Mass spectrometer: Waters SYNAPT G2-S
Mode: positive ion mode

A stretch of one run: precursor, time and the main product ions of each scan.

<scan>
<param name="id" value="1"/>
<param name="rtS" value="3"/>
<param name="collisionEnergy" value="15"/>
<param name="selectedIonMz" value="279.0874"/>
<mzs>201.0435 279.0883 136.0081 169.9955 153.0694 201.0177 71.0847 199.8848 199.0233 50.9543 203.0459 152.0605 202.0435 78.0392</mzs>
<intensities>100 49 16 10 6 6 6 5 5 5 5 4 3 3</intensities>
</scan>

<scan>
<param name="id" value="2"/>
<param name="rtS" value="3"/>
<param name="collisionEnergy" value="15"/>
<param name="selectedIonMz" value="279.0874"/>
<mzs>201.0430 279.0872 202.0466 95.0027 183.0326 173.0493 202.0422 201.1293 183.0275 154.0824 170.0244 147.0353 143.9850 129.0643</mzs>
<intensities>100 70 23 14 14 11 8 7 7 5 5 5 5 4</intensities>
</scan>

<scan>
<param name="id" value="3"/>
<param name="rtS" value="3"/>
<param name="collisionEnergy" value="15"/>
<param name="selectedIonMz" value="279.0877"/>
<mzs>201.0413 279.0908 189.1644 173.0468 155.0773 141.0692 124.0038 171.0321 128.0606 154.0743 217.2190 239.0451 123.0066 95.0027</mzs>
<intensities>100 29 16 14 10 8 5 5 5 5 5 4 4 4</intensities>
</scan>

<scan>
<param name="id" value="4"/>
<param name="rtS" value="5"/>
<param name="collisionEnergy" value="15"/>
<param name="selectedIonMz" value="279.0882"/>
<mzs>201.0417 279.0862 279.0921 173.0478 177.8099 95.0026 199.0297 122.9969 162.0868 202.0471 134.0937 219.0451 238.2943 203.0535</mzs>
<intensities>100 35 25 16 9 7 7 6 6 5 5 5 5 4</intensities>
</scan>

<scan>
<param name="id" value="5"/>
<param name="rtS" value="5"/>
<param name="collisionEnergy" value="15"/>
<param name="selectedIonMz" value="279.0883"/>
<mzs>166.0055 201.0417 279.0859 202.0467 173.0504 201.0500 129.0710 174.0524 112.0788 133.0183 219.0541 173.0366 123.0018 141.0681</mzs>
<intensities>100 83 51 34 21 20 17 16 11 11 9 8 7 7</intensities>
</scan>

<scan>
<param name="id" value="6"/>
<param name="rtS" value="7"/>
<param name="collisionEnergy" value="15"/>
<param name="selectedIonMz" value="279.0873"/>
<mzs>201.0437 279.0869 173.0519 160.1143 128.0582 155.0851 171.0291 154.0716 195.1137 143.8461 125.0683 178.8898</mzs>
<intensities>100 95 25 10 9 6 6 4 4 4 4 3</intensities>
</scan>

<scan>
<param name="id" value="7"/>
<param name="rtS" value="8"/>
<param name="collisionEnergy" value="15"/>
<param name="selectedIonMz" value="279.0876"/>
<mzs>201.0398 201.0442 279.0915 173.0473 123.0299 128.0584 171.0344 96.1297 147.0327 141.0666 241.9702 172.0347 70.0327 174.0512</mzs>
<intensities>100 100 51 39 28 18 14 13 9 9 7 6 5 5</intensities>
</scan>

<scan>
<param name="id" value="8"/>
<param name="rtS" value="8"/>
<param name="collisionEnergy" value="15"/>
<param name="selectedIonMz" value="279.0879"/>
<mzs>201.0416 279.0875 202.0452 171.0334 129.0684 269.1357 81.0684 128.0606 271.7739 141.0627 61.9070 264.8807 209.8910 104.8507</mzs>
<intensities>100 69 35 21 13 11 10 10 10 9 9 8 8 8</intensities>
</scan>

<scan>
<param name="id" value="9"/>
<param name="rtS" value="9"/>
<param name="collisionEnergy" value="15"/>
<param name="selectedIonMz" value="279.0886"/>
<mzs>201.0427 279.0871 134.9905 171.0336 152.0587 187.9595 202.0462 238.8906 122.9951 141.0655 154.0751 147.0353 156.8074 58.8891</mzs>
<intensities>100 36 21 14 9 9 8 8 6 6 5 5 4 4</intensities>
</scan>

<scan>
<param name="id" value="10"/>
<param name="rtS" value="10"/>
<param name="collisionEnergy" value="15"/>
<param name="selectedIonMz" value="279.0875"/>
<mzs>201.0427 279.0876 202.0457 129.0689 129.0618 76.9689 154.0743 68.9883 95.0047 202.8807 144.1907 197.0944 171.0299 213.1880</mzs>
<intensities>100 67 40 13 12 8 8 7 7 6 6 4 4 4</intensities>
</scan>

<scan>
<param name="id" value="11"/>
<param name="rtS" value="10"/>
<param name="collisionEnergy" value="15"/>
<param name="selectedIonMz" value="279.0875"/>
<mzs>201.0424 279.0884 171.0350 173.0506 129.0618 134.8197 174.0558 202.0444 183.0317 222.1323 271.0795 130.0681</mzs>
<intensities>100 44 17 7 6 5 5 5 3 3 3 2</intensities>
</scan>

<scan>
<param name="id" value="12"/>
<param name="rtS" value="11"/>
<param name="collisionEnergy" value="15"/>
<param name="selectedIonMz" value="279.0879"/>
<mzs>279.0876 201.0425 173.0486 81.9903 91.0591 179.1775 199.0264 173.1358 52.9838 60.0484 248.8795 170.0281 202.0497 129.0642</mzs>
<intensities>100 99 39 23 17 17 15 14 13 13 13 12 12 11</intensities>
</scan>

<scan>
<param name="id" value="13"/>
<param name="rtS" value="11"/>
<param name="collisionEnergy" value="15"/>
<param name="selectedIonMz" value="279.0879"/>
<mzs>201.0436 279.0863 202.0450 174.0532 95.0025 187.1099 154.0729 170.0239 183.0323 173.0452 219.0549 230.1145 109.0176 133.0145</mzs>
<intensities>100 77 17 8 7 7 6 5 4 4 4 4 3 3</intensities>
</scan>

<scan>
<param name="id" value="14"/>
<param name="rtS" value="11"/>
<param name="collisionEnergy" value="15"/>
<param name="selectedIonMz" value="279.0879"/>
<mzs>201.0452 279.0884 201.0399 225.9282 267.2641 123.9231 141.0691 244.8561 173.0494 141.0632 153.0694 77.0373 201.2000 219.0528</mzs>
<intensities>100 93 56 26 23 21 18 17 14 14 12 12 12 11</intensities>
</scan>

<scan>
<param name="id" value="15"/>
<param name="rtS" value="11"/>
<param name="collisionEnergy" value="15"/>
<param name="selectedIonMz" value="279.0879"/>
<mzs>201.0420 279.0894 202.0447 152.0579 209.9866 166.9613 210.0912 165.1084 171.1124 172.0404 173.0509 183.0293 245.2656 154.0743</mzs>
<intensities>100 37 28 22 18 8 8 8 7 6 6 6 6 5</intensities>
</scan>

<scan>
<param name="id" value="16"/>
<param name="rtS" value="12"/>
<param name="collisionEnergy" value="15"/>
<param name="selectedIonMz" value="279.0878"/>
<mzs>201.0431 77.0392 171.0314 128.0586 183.0285 214.2183 279.0861 173.0495 202.0516 255.8580 207.9993 153.0667 185.7995 183.0349</mzs>
<intensities>100 18 18 16 15 13 12 7 7 7 6 5 5 5</intensities>
</scan>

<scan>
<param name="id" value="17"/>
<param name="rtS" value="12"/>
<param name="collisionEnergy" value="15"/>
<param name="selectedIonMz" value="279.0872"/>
<mzs>201.0427 279.0887 171.0305 129.0678 122.9995 202.0333 202.0473 95.0048 202.0411 173.0538 201.0698 154.0743 77.0373 133.0184</mzs>
<intensities>100 55 22 16 10 8 6 6 6 5 4 4 4 3</intensities>
</scan>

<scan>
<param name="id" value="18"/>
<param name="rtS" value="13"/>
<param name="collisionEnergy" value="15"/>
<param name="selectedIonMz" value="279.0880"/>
<mzs>201.0418 279.0890 173.0447 58.0200 219.0507 255.9469 202.0420 173.0538 147.0324 130.0717 203.0457 133.0171 171.0253 61.9206</mzs>
<intensities>100 58 28 25 21 18 17 15 14 9 9 9 9 7</intensities>
</scan>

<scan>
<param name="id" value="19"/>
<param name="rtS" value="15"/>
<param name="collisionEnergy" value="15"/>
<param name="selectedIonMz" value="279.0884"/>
<mzs>201.0426 279.0851 128.0606 152.0625 105.0037 202.0471 238.8560 104.8933 118.8632 277.0850 142.9400 173.0475 219.0527 124.0002</mzs>
<intensities>100 62 13 11 9 8 6 6 5 5 5 4 4 4</intensities>
</scan>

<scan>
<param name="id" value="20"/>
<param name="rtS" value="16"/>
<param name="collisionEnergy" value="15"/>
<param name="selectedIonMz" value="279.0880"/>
<mzs>201.0415 279.0898 173.0499 145.1624 155.0770 172.0375 154.0761 202.0488 152.0565 170.0238 191.8407 269.1083 141.0679 77.0373</mzs>
<intensities>100 75 37 13 11 11 9 9 9 8 6 6 6 6</intensities>
</scan>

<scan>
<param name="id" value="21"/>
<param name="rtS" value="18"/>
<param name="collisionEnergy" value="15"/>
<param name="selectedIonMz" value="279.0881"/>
<mzs>201.0429 279.0879 152.1312 202.0449 234.2342 173.0489 154.9070 188.0915 269.8300 171.0300 128.0604 200.8530 131.0723 184.0330</mzs>
<intensities>100 40 29 17 16 14 14 10 9 8 7 7 5 4</intensities>
</scan>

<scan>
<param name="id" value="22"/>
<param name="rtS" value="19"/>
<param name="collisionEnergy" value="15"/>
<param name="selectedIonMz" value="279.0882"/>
<mzs>201.0422 279.0906 173.0501 202.0473 181.0742 129.0692 95.0038 95.9290 274.7617 154.0755 173.0427 225.0898 272.7728 140.0927</mzs>
<intensities>100 66 16 13 12 10 10 8 7 6 6 6 6 5</intensities>
</scan>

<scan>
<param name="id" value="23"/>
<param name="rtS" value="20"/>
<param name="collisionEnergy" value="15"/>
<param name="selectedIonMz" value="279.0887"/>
<mzs>279.0879 201.0426 171.0329 138.1357 128.0598 229.7534 173.0481 230.7359 95.0006 200.7832 63.0821 207.9056 202.0479 209.1287</mzs>
<intensities>100 77 21 20 18 16 15 13 13 10 10 10 9 9</intensities>
</scan>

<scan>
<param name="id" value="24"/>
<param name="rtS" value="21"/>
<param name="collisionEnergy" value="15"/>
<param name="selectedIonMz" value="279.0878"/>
<mzs>201.0423 279.0855 183.0272 133.0162 202.0441 221.9497 173.0502 141.0679 130.0644 183.0417 128.0631 154.0756</mzs>
<intensities>100 23 9 8 8 8 7 4 3 3 3 3</intensities>
</scan>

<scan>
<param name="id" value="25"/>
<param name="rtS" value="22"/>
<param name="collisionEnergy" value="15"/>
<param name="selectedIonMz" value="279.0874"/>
<mzs>279.0874 201.0424 141.0667 170.0616 171.0291 202.0504 153.0687 267.9511 138.9609 118.0123 186.0487 202.0443 172.0353 238.1478</mzs>
<intensities>100 99 19 18 17 16 14 14 12 12 11 11 8 8</intensities>
</scan>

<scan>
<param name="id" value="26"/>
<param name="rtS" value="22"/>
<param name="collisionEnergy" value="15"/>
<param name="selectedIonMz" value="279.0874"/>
<mzs>201.0448 279.0879 182.0273 128.0600 266.9958 145.0175 183.0270 85.1014 142.0733 154.0729 171.0298</mzs>
<intensities>100 97 8 7 6 6 6 5 4 4 4</intensities>
</scan>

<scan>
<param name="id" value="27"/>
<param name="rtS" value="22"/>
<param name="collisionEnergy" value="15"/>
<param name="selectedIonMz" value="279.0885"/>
<mzs>201.0425 279.0854 95.0048 171.0301 128.0596 202.0470 173.0481 195.1914 263.8268 175.9829 229.7348 96.0055 201.0715</mzs>
<intensities>100 64 18 15 14 12 11 9 5 4 3 3 3</intensities>
</scan>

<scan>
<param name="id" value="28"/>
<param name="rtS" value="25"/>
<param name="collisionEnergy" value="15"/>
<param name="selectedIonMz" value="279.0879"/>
<mzs>201.0417 279.0860 205.1861 201.0478 147.0379 186.0219 201.0267 202.0442 207.1872 154.0784 132.1741 96.1178 171.0328 143.9762</mzs>
<intensities>100 61 35 34 21 20 14 13 12 11 10 9 9 8</intensities>
</scan>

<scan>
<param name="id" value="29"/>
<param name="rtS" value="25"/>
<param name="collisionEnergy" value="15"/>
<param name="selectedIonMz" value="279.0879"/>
<mzs>201.0418 279.0890 171.0332 98.9758 141.0639 173.0481 202.0471 174.0529 235.7670 276.2049 153.0654 183.0337</mzs>
<intensities>100 66 29 11 7 5 5 4 3 3 3 2</intensities>
</scan>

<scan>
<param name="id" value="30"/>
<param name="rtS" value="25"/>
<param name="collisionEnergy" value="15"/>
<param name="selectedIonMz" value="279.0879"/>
<mzs>201.0398 201.0447 279.0892 173.0491 202.0499 186.0026 96.9446 107.0017 220.8572 157.0127 229.0245 184.0361 171.0342 229.7964</mzs>
<intensities>100 98 84 26 17 15 13 13 8 7 7 6 6 6</intensities>
</scan>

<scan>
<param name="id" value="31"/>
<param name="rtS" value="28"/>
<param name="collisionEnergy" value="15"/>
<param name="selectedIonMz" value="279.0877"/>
<mzs>201.0425 279.0896 173.0484 183.0323 88.9475 171.0332 172.0346 81.9181 133.0138 169.8431 202.0448 152.0564 71.9229 223.8033</mzs>
<intensities>100 49 14 11 8 8 8 6 6 6 5 5 4 4</intensities>
</scan>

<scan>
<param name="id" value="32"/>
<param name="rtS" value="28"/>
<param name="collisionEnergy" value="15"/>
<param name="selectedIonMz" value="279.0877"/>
<mzs>201.0436 254.2230 279.0890 171.0299 173.0474 194.7762 202.0474 116.0033 154.0736 128.0561 147.0278 154.0695 141.0681 183.0290</mzs>
<intensities>100 14 12 10 8 7 7 7 6 6 6 5 5 5</intensities>
</scan>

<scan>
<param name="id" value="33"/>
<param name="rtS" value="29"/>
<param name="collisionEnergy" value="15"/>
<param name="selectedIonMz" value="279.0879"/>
<mzs>201.0441 279.0901 202.0494 183.0323 128.0605 171.0328 202.0448 276.0309 153.0667 152.0600 185.0484 69.9915 221.1539 153.0073</mzs>
<intensities>100 46 17 12 10 8 8 8 6 5 4 4 3 3</intensities>
</scan>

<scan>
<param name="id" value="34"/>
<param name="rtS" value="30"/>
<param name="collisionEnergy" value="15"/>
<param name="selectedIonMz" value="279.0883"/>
<mzs>279.0907 201.0434 173.0481 77.0389 171.0357 218.8854 130.8520 147.9534 155.0757 183.0323 202.0419 117.0592 212.8386 214.8538</mzs>
<intensities>100 81 46 29 23 15 11 11 11 11 9 9 9 9</intensities>
</scan>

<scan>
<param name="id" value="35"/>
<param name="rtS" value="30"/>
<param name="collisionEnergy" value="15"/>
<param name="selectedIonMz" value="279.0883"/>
<mzs>201.0424 279.0884 202.9993 173.0467 220.2569 173.0538 202.0462 129.0629 254.9010 124.8656 129.0692 128.0584 203.0504 238.0279</mzs>
<intensities>100 54 13 9 7 7 6 6 5 5 5 4 4 4</intensities>
</scan>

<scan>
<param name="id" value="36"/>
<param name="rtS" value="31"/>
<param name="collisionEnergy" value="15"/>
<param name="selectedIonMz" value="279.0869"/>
<mzs>201.0431 279.0888 77.0368 201.1063 89.9854 51.9456 262.7276 95.0031 183.0323 125.1032 105.9338 250.0563 201.2287 272.0044</mzs>
<intensities>100 96 14 11 11 10 5 5 5 4 4 4 4 3</intensities>
</scan>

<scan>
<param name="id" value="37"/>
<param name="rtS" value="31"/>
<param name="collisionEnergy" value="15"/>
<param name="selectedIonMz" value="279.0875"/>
<mzs>201.0420 279.0850 183.0312 202.0419 202.0062 202.0470 75.8872 171.0322 173.0452 205.8238 153.0670 128.0581 158.1430 174.0494</mzs>
<intensities>100 37 17 12 8 8 7 7 6 6 5 5 5 4</intensities>
</scan>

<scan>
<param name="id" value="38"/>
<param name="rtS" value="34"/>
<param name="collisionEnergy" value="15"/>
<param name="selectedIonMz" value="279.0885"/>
<mzs>201.0436 279.0922 279.0871 129.0667 183.0395 242.8307 171.0354 202.0473 222.8924 170.0251 173.0491 122.9964 171.0271 78.0995</mzs>
<intensities>100 29 29 15 15 12 9 8 8 7 7 7 6 3</intensities>
</scan>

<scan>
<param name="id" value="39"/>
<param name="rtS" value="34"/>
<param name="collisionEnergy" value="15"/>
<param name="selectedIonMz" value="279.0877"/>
<mzs>201.0426 279.0862 180.8119 173.0479 171.0340 155.0771 129.0676 170.0225 266.9202 74.9799 154.0743 130.1117 133.0177 155.0821</mzs>
<intensities>100 58 22 19 19 11 9 9 8 8 8 7 7 7</intensities>
</scan>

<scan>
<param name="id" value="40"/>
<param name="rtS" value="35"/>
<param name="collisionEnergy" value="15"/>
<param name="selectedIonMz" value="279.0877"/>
<mzs>201.0435 279.0873 173.0486 146.8359 171.0356 182.0964 173.0535 232.8750 154.0733 129.0712 122.9983 98.9758 152.0593 202.0481</mzs>
<intensities>100 96 22 19 18 17 14 14 11 10 9 8 7 7</intensities>
</scan>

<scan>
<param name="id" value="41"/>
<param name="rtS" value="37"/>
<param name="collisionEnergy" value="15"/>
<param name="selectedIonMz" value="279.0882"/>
<mzs>201.0426 279.0865 232.8952 202.0437 171.0357 77.0371 156.0856 95.0038 201.1071 153.0739 202.0503 202.2291 154.0132</mzs>
<intensities>100 53 9 7 7 6 6 5 4 3 3 2 2</intensities>
</scan>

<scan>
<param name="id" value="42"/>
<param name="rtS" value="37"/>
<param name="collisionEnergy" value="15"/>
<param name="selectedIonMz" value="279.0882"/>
<mzs>201.0420 279.0898 194.8879 173.0464 128.0575 202.0462 182.9051 161.8440 50.9800 122.0703 153.0715 144.9471 154.0748 171.0311</mzs>
<intensities>100 29 10 8 7 7 6 5 5 3 3 3 3 2</intensities>
</scan>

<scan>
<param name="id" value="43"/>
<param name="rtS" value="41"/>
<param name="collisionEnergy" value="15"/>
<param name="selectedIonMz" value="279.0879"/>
<mzs>279.0894 201.0417 173.0499 129.0688 202.0467 171.0310 157.9577 98.9744 98.0505 174.0126 253.2254 246.9845 107.0017 77.0391</mzs>
<intensities>100 71 23 22 22 14 12 11 9 9 8 6 6 6</intensities>
</scan>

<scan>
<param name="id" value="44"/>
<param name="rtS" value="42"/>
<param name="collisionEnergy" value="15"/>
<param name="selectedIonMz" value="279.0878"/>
<mzs>279.0879 201.0417 144.9560 202.0470 172.0301 142.8795 187.9287 231.7540 147.0300 186.0189 152.0572 95.0040 240.9799 100.9104</mzs>
<intensities>100 63 16 16 14 13 13 13 13 10 7 7 6 5</intensities>
</scan>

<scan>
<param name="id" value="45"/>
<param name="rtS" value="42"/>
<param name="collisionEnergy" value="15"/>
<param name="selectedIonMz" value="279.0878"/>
<mzs>201.0437 279.0858 260.0644 128.0582 186.7791 242.2831 171.0328 133.0167 173.0533 202.0410 83.0152 173.0452 201.2020 202.0504</mzs>
<intensities>100 24 19 17 14 6 6 6 5 5 4 4 4 4</intensities>
</scan>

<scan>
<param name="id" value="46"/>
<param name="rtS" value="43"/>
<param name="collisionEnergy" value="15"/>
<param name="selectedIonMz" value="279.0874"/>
<mzs>201.0426 279.0864 204.0904 267.3029 173.0508 183.0325 202.0506 153.0657 141.0663 223.7598 238.7611 174.0500 129.0667 218.2347</mzs>
<intensities>100 47 15 12 10 9 7 6 5 4 4 4 3 3</intensities>
</scan>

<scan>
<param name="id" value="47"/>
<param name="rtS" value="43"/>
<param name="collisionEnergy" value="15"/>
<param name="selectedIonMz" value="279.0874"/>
<mzs>201.0430 279.0854 202.0512 103.0795 170.0239 129.0684 211.2205 154.0690 198.9225 173.0468 174.0524 107.0012 145.0192 168.0555</mzs>
<intensities>100 68 25 18 15 13 12 12 11 9 8 7 7 7</intensities>
</scan>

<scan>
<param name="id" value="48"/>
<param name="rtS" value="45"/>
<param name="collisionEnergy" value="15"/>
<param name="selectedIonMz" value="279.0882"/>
<mzs>279.0890 201.0403 172.0362 77.0347 129.0616 161.1113 171.0328 170.0196 173.0496 248.0114 201.1870 77.1077 155.0787 244.9832</mzs>
<intensities>100 68 15 13 8 8 8 7 7 6 6 5 5 5</intensities>
</scan>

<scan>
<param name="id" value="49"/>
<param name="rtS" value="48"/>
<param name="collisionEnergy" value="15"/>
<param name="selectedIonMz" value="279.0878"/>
<mzs>201.0419 279.0893 202.0448 152.0574 173.0505 241.2393 220.0094 151.0491 82.9533 228.1858 124.0024 173.0455 201.1183 216.1307</mzs>
<intensities>100 42 11 10 9 7 6 5 5 4 4 4 4 3</intensities>
</scan>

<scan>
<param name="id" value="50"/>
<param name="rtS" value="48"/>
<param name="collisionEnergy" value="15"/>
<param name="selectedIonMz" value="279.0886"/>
<mzs>279.0881 201.0416 173.0493 147.8230 205.2347 129.0672 179.0668 202.0473 185.1227 246.9255 207.0328 168.0993 141.0653 171.0385</mzs>
<intensities>100 97 29 20 14 14 12 12 11 9 9 8 7 6</intensities>
</scan>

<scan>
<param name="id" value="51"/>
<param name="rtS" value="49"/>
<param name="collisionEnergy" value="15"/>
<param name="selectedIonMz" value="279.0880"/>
<mzs>279.0882 201.0439 201.0401 224.0581 173.0493 203.9393 171.0332 183.0356 202.0453 147.0353 171.1129 172.0347 188.9428 170.0225</mzs>
<intensities>100 63 42 42 27 11 11 10 10 7 7 5 5 4</intensities>
</scan>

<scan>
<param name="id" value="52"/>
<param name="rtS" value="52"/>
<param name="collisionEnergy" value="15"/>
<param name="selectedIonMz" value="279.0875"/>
<mzs>279.0898 201.0438 202.0442 219.0560 154.0767 183.0350 170.0072 173.0504 173.0455 78.0472 129.0642 149.0107 95.0028 173.0883</mzs>
<intensities>100 95 24 22 18 18 17 17 16 16 16 13 10 10</intensities>
</scan>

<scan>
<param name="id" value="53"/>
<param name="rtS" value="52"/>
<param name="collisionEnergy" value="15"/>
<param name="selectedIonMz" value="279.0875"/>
<mzs>201.0428 279.0880 202.0461 95.0059 183.0352 171.0282 174.0529 77.0378 144.9044 169.8512 204.9752 217.9171 173.0491</mzs>
<intensities>100 43 28 12 10 8 4 4 4 4 3 3 2</intensities>
</scan>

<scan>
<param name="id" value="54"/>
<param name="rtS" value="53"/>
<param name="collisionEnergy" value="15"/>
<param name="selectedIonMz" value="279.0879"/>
<mzs>279.0904 201.0432 201.0472 173.0538 173.0482 183.0295 139.0521 233.1148 133.0197 171.0273 186.0188 202.0473 200.9657</mzs>
<intensities>100 62 33 18 9 6 6 5 5 4 4 3 3</intensities>
</scan>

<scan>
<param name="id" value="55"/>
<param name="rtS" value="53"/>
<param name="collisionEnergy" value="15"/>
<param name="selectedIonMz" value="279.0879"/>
<mzs>201.0422 279.0856 202.0447 201.0477 183.0321 129.0678 128.0601 105.0322 202.0499 130.0728 223.0732 163.9982 174.0529 143.1287</mzs>
<intensities>100 52 30 29 21 18 15 14 14 13 13 13 9 8</intensities>
</scan>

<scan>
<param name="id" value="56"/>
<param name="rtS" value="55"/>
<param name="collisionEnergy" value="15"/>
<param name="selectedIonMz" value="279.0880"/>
<mzs>201.0414 279.0896 128.0597 241.0633 241.1789 183.0293 248.1697 171.0381 173.0482 156.0437 122.9933 156.1662 212.8802 171.0299</mzs>
<intensities>100 85 13 7 7 6 5 5 5 4 4 4 4 3</intensities>
</scan>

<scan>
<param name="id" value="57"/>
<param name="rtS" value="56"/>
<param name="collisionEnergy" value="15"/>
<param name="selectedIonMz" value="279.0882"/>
<mzs>201.0424 279.0880 95.0020 183.0347 128.0602 150.1749 129.0658 183.1084 184.1960 98.9740 154.0780 133.0147 202.0441 171.0330</mzs>
<intensities>100 92 33 33 21 17 16 16 14 10 9 7 6 6</intensities>
</scan>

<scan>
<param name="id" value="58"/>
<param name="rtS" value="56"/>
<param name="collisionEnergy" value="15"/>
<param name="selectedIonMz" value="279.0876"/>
<mzs>279.0895 201.0421 173.0480 78.0743 52.9059 199.9745 172.0347 271.8585 171.0325 202.0466 95.0048 260.7710 153.0686 209.1002</mzs>
<intensities>100 92 46 20 17 15 13 11 11 11 10 7 6 4</intensities>
</scan>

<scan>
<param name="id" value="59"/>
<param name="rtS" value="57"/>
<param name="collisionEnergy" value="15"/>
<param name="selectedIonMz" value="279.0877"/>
<mzs>201.0419 279.0883 77.0360 202.0461 119.9278 171.0345 77.0387 200.9707 139.9513 98.9741 174.0520 173.0475 154.0760 166.0016</mzs>
<intensities>100 61 15 10 10 10 7 6 5 5 4 4 3 3</intensities>
</scan>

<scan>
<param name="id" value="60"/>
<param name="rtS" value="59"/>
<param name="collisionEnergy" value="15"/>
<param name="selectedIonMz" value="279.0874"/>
<mzs>279.0906 201.0428 144.8793 144.0357 152.0598 173.0480 111.8403 75.0583 165.0190 156.9655 173.0538 202.0442 186.0190 172.0295</mzs>
<intensities>100 100 28 10 10 9 9 8 8 7 7 7 6 6</intensities>
</scan>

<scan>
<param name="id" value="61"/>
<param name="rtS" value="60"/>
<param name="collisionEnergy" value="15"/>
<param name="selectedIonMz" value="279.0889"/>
<mzs>201.0422 279.0885 237.9935 201.0477 202.0430 199.0292 122.9970 128.0581 91.9388 173.0453 154.0742 173.0102 172.9186 152.0598</mzs>
<intensities>100 82 54 27 20 15 10 10 9 6 6 5 5 4</intensities>
</scan>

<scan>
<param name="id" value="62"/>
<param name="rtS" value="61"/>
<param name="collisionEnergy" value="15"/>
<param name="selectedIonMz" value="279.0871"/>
<mzs>201.0423 279.0848 201.0471 171.0328 128.0584 95.0023 154.0743 77.0392 155.8066 183.0305 122.8810 199.9773 115.8794 141.1484</mzs>
<intensities>100 56 37 19 14 10 10 8 7 7 7 7 6 6</intensities>
</scan>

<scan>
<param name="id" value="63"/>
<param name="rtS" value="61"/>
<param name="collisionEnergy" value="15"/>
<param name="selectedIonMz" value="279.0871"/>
<mzs>201.0417 279.0867 173.0498 171.0328 125.0097 202.0433 129.0667 153.8313 183.0316 232.1914 98.9911 123.0006 106.0479 163.0442</mzs>
<intensities>100 44 13 12 11 9 7 5 5 4 4 3 3 2</intensities>
</scan>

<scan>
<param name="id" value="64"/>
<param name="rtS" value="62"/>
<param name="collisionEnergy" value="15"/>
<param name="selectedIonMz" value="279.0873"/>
<mzs>201.0422 202.0453 279.0871 154.0726 152.0602 133.0196 156.8895 267.0922 141.0686 183.0323 258.3223 148.1119 83.8903 129.0642</mzs>
<intensities>100 30 29 14 12 10 5 4 4 4 4 4 3 3</intensities>
</scan>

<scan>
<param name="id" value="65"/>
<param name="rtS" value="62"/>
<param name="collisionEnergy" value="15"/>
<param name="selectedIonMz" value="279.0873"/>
<mzs>201.0426 279.0882 163.0741 173.0479 125.0547 202.0451 205.7673 171.0355 255.9708 128.0581 154.0718 155.0824 240.9866 95.0040</mzs>
<intensities>100 35 14 11 9 8 6 6 6 6 4 4 4 4</intensities>
</scan>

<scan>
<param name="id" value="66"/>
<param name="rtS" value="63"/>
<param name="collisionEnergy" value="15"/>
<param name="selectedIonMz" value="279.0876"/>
<mzs>201.0423 279.0879 128.0606 173.0508 252.8674 161.8431 177.0995 202.0473 77.0357 138.8642 172.0357 154.1720 128.8301 105.0275</mzs>
<intensities>100 53 21 14 13 12 11 11 10 10 10 9 8 8</intensities>
</scan>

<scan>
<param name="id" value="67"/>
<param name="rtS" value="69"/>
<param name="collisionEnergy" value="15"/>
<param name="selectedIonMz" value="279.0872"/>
<mzs>201.0432 279.0888 202.0451 128.0638 255.9959 173.0510 171.0357 158.9911 132.8716 123.8413 133.0192 187.1984 128.0582 183.0323</mzs>
<intensities>100 44 17 17 11 8 7 7 6 6 5 5 5 4</intensities>
</scan>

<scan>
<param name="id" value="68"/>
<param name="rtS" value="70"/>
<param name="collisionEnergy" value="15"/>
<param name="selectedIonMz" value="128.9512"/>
<mzs>125.0773 99.8323 111.6106</mzs>
<intensities>100 53 33</intensities>
</scan>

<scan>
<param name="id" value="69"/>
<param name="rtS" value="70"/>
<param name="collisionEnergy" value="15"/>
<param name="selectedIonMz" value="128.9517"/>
<mzs>97.4704</mzs>
<intensities>100</intensities>
</scan>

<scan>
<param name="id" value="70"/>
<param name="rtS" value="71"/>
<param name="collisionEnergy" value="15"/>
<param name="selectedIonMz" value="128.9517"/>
<mzs>59.2724 61.5227</mzs>
<intensities>100 50</intensities>
</scan>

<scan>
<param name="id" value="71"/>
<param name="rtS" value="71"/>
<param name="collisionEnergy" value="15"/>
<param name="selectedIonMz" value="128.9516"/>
<mzs>108.5257 91.2055 109.4110 68.3935 63.2542 75.7955</mzs>
<intensities>100 86 60 36 31 23</intensities>
</scan>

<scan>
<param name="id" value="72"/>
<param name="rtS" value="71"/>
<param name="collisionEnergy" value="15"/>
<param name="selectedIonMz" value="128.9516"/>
<mzs>60.3689 100.4154 52.1493 80.5750</mzs>
<intensities>100 84 48 45</intensities>
</scan>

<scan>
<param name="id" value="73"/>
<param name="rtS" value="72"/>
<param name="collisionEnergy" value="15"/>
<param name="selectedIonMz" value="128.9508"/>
<mzs>85.4950</mzs>
<intensities>100</intensities>
</scan>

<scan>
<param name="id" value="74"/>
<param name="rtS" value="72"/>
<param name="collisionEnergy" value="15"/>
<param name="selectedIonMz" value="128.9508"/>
<mzs>108.3491</mzs>
<intensities>100</intensities>
</scan>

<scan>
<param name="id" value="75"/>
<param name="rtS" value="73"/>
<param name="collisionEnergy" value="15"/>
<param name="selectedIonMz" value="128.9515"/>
<mzs>101.2528 102.4345 68.9078 86.9395 67.3716</mzs>
<intensities>100 76 52 42 36</intensities>
</scan>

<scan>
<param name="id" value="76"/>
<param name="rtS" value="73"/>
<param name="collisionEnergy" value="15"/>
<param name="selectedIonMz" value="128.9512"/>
<mzs>79.4986 97.7036 53.7938</mzs>
<intensities>100 89 44</intensities>
</scan>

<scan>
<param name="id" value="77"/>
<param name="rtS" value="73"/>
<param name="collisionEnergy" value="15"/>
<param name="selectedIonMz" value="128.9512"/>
<mzs>68.5121 106.0628 56.6171</mzs>
<intensities>100 62 62</intensities>
</scan>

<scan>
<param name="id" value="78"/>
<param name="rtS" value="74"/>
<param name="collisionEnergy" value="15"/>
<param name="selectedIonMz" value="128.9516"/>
<mzs>92.8191 58.3123 82.0857 69.2056 124.8319</mzs>
<intensities>100 98 83 47 34</intensities>
</scan>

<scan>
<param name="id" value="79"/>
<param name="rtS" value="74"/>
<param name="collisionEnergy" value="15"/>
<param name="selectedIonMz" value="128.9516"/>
<mzs>94.6771 75.2439</mzs>
<intensities>100 90</intensities>
</scan>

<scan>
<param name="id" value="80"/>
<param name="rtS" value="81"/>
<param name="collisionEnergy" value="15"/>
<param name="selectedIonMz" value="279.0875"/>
<mzs>201.0419 201.0474 279.0900 152.0595 173.0511 202.0471 126.8294 183.0302 201.1411 139.0659 200.9986 173.0453 122.9972 129.0692</mzs>
<intensities>100 72 34 19 18 17 14 14 13 10 9 9 8 8</intensities>
</scan>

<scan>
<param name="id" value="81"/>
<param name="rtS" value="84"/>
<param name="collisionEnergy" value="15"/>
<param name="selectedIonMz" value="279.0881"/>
<mzs>201.0422 279.0890 120.8901 202.8790 202.0379 183.0286 243.2496 163.9253 134.0922 178.9304 245.1662 143.0425 181.8102 171.0328</mzs>
<intensities>100 62 14 14 10 9 9 7 6 5 5 5 5 5</intensities>
</scan>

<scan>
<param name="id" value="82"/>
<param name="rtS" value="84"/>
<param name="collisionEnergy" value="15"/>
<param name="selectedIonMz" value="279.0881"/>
<mzs>201.0444 237.1909 201.0384 279.0894 95.0033 183.0325 173.0481 174.0508 164.0102 194.0045 129.0652 202.0435 138.9536 122.9982</mzs>
<intensities>100 72 38 37 30 26 26 25 21 21 19 11 9 8</intensities>
</scan>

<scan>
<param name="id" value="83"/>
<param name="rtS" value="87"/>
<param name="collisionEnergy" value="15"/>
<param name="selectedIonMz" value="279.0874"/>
<mzs>201.0438 279.0854 113.0837 128.0585 199.8805 176.9221 154.0773 149.8327 202.0431 240.9853 95.0041 173.0481 174.0499 172.0390</mzs>
<intensities>100 53 14 10 10 7 6 6 6 5 5 4 4 4</intensities>
</scan>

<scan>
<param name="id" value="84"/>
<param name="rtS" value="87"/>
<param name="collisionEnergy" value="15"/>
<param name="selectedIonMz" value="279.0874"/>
<mzs>279.0874 201.0447 201.0401 183.0327 174.0525 202.0473 152.9086 154.0715 241.9827 208.8417 95.0038 122.9992 226.2290 155.8127</mzs>
<intensities>100 59 27 13 10 9 9 7 6 6 5 5 5 5</intensities>
</scan>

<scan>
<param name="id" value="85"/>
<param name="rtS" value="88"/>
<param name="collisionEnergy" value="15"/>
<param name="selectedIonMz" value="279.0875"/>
<mzs>201.0427 279.0877 202.0483 173.0484 127.9939 173.0536 183.0358 153.0694 152.0558 71.9913 183.0294 77.0412 154.0770 122.9969</mzs>
<intensities>100 23 17 8 6 6 5 5 4 4 3 3 3 2</intensities>
</scan>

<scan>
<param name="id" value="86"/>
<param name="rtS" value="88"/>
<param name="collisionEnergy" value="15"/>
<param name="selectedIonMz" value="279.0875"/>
<mzs>201.0437 279.0857 171.0321 202.0452 128.0573 152.0561 219.0543 184.0330 206.8499 97.0200 173.0481 171.2065 174.0507 95.0031</mzs>
<intensities>100 75 12 10 9 8 8 7 7 6 5 4 4 4</intensities>
</scan>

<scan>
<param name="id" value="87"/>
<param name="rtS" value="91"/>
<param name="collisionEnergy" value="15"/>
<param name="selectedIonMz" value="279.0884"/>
<mzs>201.0436 279.0865 169.2028 169.8678 129.0632 126.0470 265.8124 157.8417 171.0336 147.0327 202.0442 172.0376 227.2223 124.1456</mzs>
<intensities>100 81 34 34 22 17 17 16 15 14 13 12 10 9</intensities>
</scan>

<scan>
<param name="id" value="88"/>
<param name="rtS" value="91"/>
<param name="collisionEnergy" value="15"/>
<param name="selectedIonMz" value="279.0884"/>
<mzs>279.0872 201.0418 202.0446 173.0492 201.0520 201.1674 183.0347 77.0380 147.0300 171.0357 136.8736 202.0502 142.0698 198.8859</mzs>
<intensities>100 85 23 17 14 12 11 10 9 8 7 6 6 4</intensities>
</scan>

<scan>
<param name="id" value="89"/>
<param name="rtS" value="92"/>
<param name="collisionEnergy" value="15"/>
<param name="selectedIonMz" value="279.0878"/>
<mzs>201.0436 211.9962 279.0905 173.0473 128.0617 122.9949 254.7894 171.0351 200.9666 247.7808 183.0353 203.0498 149.0229 174.0529</mzs>
<intensities>100 56 30 24 20 17 12 11 8 8 7 6 6 5</intensities>
</scan>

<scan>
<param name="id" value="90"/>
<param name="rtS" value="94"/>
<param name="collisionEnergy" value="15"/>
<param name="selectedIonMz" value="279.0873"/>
<mzs>201.0438 279.0868 173.0487 201.0361 171.0355 154.0757 202.0462 115.1084 219.0566 170.0281 171.0415 129.0667 146.8618 180.8953</mzs>
<intensities>100 80 27 27 25 21 19 14 14 12 10 10 9 9</intensities>
</scan>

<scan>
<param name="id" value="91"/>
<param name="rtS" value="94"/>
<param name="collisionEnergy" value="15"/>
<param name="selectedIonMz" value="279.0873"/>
<mzs>201.0435 279.0906 162.9820 202.0465 171.0301 77.0366 173.0481 105.0260 199.0266 133.0221 184.0301 204.0759 171.0369 202.0628</mzs>
<intensities>100 47 10 10 9 8 6 5 5 4 4 4 4 4</intensities>
</scan>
